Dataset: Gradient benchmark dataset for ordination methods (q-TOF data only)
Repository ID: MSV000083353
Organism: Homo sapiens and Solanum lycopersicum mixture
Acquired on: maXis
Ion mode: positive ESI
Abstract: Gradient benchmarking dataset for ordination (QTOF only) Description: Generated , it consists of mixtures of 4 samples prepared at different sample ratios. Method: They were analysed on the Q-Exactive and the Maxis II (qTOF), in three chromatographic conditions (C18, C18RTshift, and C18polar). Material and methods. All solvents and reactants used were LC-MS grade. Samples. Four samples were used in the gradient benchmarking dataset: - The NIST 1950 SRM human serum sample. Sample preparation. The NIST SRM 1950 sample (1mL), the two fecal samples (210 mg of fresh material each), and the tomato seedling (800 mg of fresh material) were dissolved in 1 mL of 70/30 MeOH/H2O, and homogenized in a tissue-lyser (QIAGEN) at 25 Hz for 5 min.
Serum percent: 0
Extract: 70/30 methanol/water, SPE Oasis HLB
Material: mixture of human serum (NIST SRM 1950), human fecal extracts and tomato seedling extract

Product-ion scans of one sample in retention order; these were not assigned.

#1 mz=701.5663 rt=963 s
232.987	4
339.291	6
701.568	100

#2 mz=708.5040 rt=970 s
439.197	16
495.269	85
496.270	32
551.332	100
552.330	40
553.333	8
607.390	98
608.393	34
663.456	39
664.459	18

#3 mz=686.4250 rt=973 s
195.098	100
323.140	61
440.191	56
611.416	64

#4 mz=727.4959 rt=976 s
377.266	41
378.277	6
659.520	45
660.531	27
661.528	6
685.435	100
686.354	3
686.438	46
687.441	13
688.448	3

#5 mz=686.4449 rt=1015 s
123.044	4
177.088	6
620.426	3
672.413	3
683.423	3
683.585	3
686.440	100

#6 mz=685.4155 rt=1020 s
95.087	91
235.127	89
341.152	100
